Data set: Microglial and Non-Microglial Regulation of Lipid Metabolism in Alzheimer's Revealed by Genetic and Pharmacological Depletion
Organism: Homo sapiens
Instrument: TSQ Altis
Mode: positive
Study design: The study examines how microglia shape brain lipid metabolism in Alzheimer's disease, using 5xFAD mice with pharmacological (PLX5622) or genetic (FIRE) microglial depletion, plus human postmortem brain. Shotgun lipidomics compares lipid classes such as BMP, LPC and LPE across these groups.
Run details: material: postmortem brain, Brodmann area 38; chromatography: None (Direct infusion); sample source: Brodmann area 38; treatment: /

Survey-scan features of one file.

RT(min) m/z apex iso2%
0.39 586.9 1.6e6 -
0.40 539.3 1.6e6 -
0.40 463.3 1.5e6 -
0.40 423.2 1.5e6 -
0.40 397.2 1.3e6 -
0.41 597.0 2.8e6 -
0.41 382.1 2.4e6 -
0.43 478.3 1.3e6 -
0.43 466.1 8.7e5 -
0.43 418.3 7.2e5 -
0.43 558.4 6.3e5 -
0.44 579.9 1.4e6 -
0.44 570.9 1.3e6 -
0.44 374.2 6.6e5 -
0.45 461.2 1.3e6 -
0.45 462.3 9.5e5 -
0.45 431.3 8.9e5 -
0.47 495.2 1.6e6 -
0.47 320.1 1.6e6 -
0.47 422.2 1.3e6 -
0.47 396.2 9.2e5 -
0.47 558.9 6.4e5 -
0.49 424.2 1.0e6 -
0.49 342.1 9.3e5 -
0.51 403.2 1.0e6 -
0.51 476.4 6.0e5 -
0.52 400.2 2.3e6 -
0.52 536.3 1.3e6 -
0.53 564.4 1.9e6 -
0.53 425.2 1.9e6 -
0.53 512.3 1.7e6 -
0.53 450.3 1.3e6 -
0.53 567.7 1.3e6 -
0.53 412.2 6.9e5 -
0.55 408.2 1.3e6 -
0.55 461.3 1.1e6 -
0.55 462.2 6.7e5 -
0.56 469.1 3.1e6 -
0.56 389.2 1.5e6 -
0.56 579.1 1.5e6 -
0.56 336.1 1.3e6 -
0.56 414.2 8.7e5 -
0.57 356.2 1.4e6 -
0.57 308.1 1.0e6 -
0.57 520.3 1.0e6 -
0.57 490.2 9.5e5 -
0.57 402.2 6.5e5 -
0.59 421.2 3.3e6 -
0.59 571.3 2.7e6 -
0.59 572.7 1.8e6 -
0.59 511.3 1.6e6 -
0.59 376.2 1.3e6 -
0.59 492.3 7.5e5 -
0.60 597.3 4.0e6 -
0.60 509.2 2.8e6 -
0.60 426.3 1.1e6 -
0.60 346.2 1.1e6 -
0.60 448.2 9.6e5 -
0.61 465.2 4.1e6 -
0.61 573.2 2.0e6 -
0.61 345.1 1.6e6 -
0.61 464.3 1.5e6 -
0.61 400.2 1.3e6 -
0.61 513.2 1.2e6 -
0.63 555.3 1.5e6 -
0.63 417.2 1.2e6 -
0.63 418.2 9.7e5 -
0.64 487.2 2.4e6 -
0.64 588.6 2.3e6 -
0.64 423.1 1.5e6 -
0.64 397.2 1.4e6 -
0.64 334.2 1.3e6 -
0.64 398.2 7.1e5 -
0.65 436.2 1.3e6 -
0.65 506.3 7.5e5 -
0.67 585.2 2.6e6 -
0.67 586.9 2.5e6 -
0.67 591.3 2.3e6 -
0.67 540.9 1.1e6 -
0.68 277.0 1.4e7 -
0.68 456.0 3.6e6 -
0.68 590.4 3.5e6 -
0.68 596.4 3.0e6 -
0.68 453.1 2.9e6 -
0.68 471.0 2.6e6 -
0.68 583.3 2.4e6 -
0.68 594.5 2.3e6 -
0.68 593.3 2.2e6 -
0.68 592.3 2.2e6 -
0.68 579.4 2.2e6 -
0.68 483.0 2.1e6 -
0.68 584.3 2.1e6 -
0.68 588.1 1.8e6 -
0.68 552.3 1.7e6 -
0.68 565.4 1.7e6 -
0.68 571.0 1.7e6 -
0.68 306.1 1.5e6 -
0.68 560.0 1.2e6 -
0.68 482.3 8.3e5 -
0.68 528.4 7.1e5 -
